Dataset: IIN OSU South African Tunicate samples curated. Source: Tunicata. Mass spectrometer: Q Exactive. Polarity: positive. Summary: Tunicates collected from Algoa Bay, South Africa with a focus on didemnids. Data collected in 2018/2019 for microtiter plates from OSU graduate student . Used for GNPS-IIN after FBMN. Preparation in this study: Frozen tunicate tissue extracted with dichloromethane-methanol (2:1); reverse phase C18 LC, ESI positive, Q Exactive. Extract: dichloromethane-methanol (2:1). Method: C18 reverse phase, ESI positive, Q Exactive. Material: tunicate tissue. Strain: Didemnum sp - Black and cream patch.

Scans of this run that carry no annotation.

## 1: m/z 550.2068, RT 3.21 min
118.0433   100
550.2068   96
119.0512   53
150.0156   47
182.9954   45
184.0033   35
151.0234   19
86.0713   11
152.0311   10
532.1965   6
87.0792   5
76.0218   5

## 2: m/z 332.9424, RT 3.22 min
301.8997   100
222.9814   11
220.9837   11
332.9420   8

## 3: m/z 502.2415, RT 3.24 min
151.0233   100
502.2395   29
87.0792   26
86.0714   26
152.0312   23
118.0434   14

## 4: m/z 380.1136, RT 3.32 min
380.1131   100
119.0512   46
151.0233   45
118.0434   42
152.0311   30
86.0714   25
184.0032   19
182.9953   17
87.0792   12
181.1225   7
150.0156   6
96.0808   4
164.9610   3
76.0218   2
181.9876   2

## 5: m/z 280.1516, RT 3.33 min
280.1514   100
159.0839   49
118.0434   36
87.0792   7
143.0890   5
175.0613   4
220.1482   4
87.0265   3
86.0713   3
221.1032   2
109.1013   2
104.9828   2

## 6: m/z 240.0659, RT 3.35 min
119.0512   100
240.0659   57
118.0434   41
86.0714   38
151.0233   15
152.9865   10
87.0264   6
112.0392   5
76.0218   5
87.0792   4

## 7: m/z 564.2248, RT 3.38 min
118.0434   100
564.2249   65
150.0155   61
119.0512   31
184.0031   18
151.0235   18
182.9953   17
86.0713   10
152.0313   6
532.1982   6
87.0794   4

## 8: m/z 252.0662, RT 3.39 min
118.0434   100
119.0512   56
184.0032   31
252.0660   20
182.9954   19
86.0714   14
76.0218   8
151.0234   6
84.0558   5
133.0141   5
101.0169   5

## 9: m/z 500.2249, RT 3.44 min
500.2241   100
118.0433   99
151.0233   82
152.0313   31
86.0715   18
87.0792   16
120.0590   13
150.0151   9
193.9184   4

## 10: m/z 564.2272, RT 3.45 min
118.0434   100
564.2249   73
150.0156   52
119.0512   43
184.0033   28
182.9953   25
151.0231   24
86.0715   12
152.0312   10
87.0793   4

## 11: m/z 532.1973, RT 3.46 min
118.0433   100
119.0512   64
532.1958   62
182.9953   42
150.0155   39
184.0032   29
86.0715   16
151.0230   16
152.0311   6

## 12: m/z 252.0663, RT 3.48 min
118.0433   100
119.0512   81
182.9952   32
252.0655   27
184.0030   26
86.0714   19
76.0218   7
80.9480   6
151.0230   5
84.0557   4

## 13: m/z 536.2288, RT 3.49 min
119.0512   100
118.0433   99
182.9953   86
536.2297   40
184.0033   33
151.0233   24
150.0154   19
86.0714   15
152.0311   6
87.0790   5

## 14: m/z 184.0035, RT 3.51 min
119.0512   100
151.0233   62
184.0032   61
86.0714   37
87.0793   20
120.0590   13
118.0431   12
124.9548   10
113.9637   7

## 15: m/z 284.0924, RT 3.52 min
184.0031   100
119.0512   18
151.0233   13
118.0433   6
86.0714   4

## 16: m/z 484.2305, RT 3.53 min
151.0233   100
118.0433   35
152.0311   25
86.0714   24
484.2297   24
87.0792   21
150.0152   15

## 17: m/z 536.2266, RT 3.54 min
118.0434   100
119.0512   56
150.0155   52
536.2275   51
182.9955   41
151.0233   32
184.0033   27
86.0715   17
185.9988   14
152.0312   14
184.9914   8
87.0792   5
121.0476   5
518.2158   5

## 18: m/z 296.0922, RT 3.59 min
184.0032   100
119.0513   23
151.0234   13
118.0434   8
86.0715   4

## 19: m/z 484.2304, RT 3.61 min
151.0234   100
152.0311   30
87.0792   25
86.0714   23
484.2296   22
118.0434   22
150.0155   4

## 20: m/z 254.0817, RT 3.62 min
119.0512   100
254.0816   74
118.0434   44
86.0714   39
151.0233   17
101.0420   9
167.0018   7
133.0141   5
194.0781   5
87.0792   4
76.0218   4

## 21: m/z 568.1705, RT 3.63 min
119.0512   100
118.0433   82
182.9954   63
184.0031   49
568.1677   31
151.0232   27
86.0714   17
150.0152   15
185.9921   8
532.1950   8
87.0793   7
277.1796   6
507.1728   5
76.0218   4

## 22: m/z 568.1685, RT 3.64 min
119.0512   100
118.0434   94
182.9953   75
184.0033   70
568.1686   55
151.0233   35
150.0152   22
86.0714   17
185.9914   14
532.1998   13
76.0217   5
277.1799   4

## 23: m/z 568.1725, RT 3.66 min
118.0434   100
119.0512   100
184.0032   85
182.9953   82
568.1706   48
151.0231   33
150.0154   21
86.0715   16
532.1992   10
185.9924   10
87.0793   5

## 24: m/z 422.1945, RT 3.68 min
422.1932   100
118.0434   64
120.0591   39
150.0157   9
151.0234   8
149.0232   6
86.0714   5
363.2743   3
119.0512   3

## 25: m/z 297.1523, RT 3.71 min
297.1520   100
232.9285   20
250.9388   16
204.9336   4
264.1182   4
84.9598   4
229.0815   3
176.9388   3
222.9447   3
265.1262   2
214.9173   2
158.9279   1
239.1775   1
186.9223   1
179.0708   1
163.0756   1
247.1145   1
219.1392   1
255.9440   1

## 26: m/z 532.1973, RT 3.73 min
532.1970   100
118.0434   80
119.0513   53
184.0032   43
150.0155   42
182.9955   30
86.0715   17
151.0233   15
152.0312   10
76.0218   5
84.0558   4
87.0791   4

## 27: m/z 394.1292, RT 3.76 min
394.1288   100
119.0512   41
151.0233   41
118.0434   35
86.0714   25
152.0311   21
184.0031   17
87.0792   12
181.1223   10
182.9949   8
141.0544   7
150.0151   5
164.9612   4
101.0168   3
76.0216   2
345.0756   2
166.9772   2

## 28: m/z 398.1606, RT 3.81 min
184.0032   100
119.0512   12
151.0233   9
271.1930   6
118.0433   4

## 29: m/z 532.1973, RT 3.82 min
532.1965   100
118.0433   65
150.0155   41
119.0512   39
184.0032   30
182.9954   22
151.0232   17
86.0714   16
152.0310   9
87.0791   5
76.0217   4
84.0556   3

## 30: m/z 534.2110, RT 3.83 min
534.2114   100
118.0434   56
150.0156   40
119.0512   27
184.0033   21
86.0714   15
151.0236   14
152.0311   9
182.9958   8
87.0791   4
76.0219   4
84.0557   4
185.9987   3
120.0392   3
152.0116   2
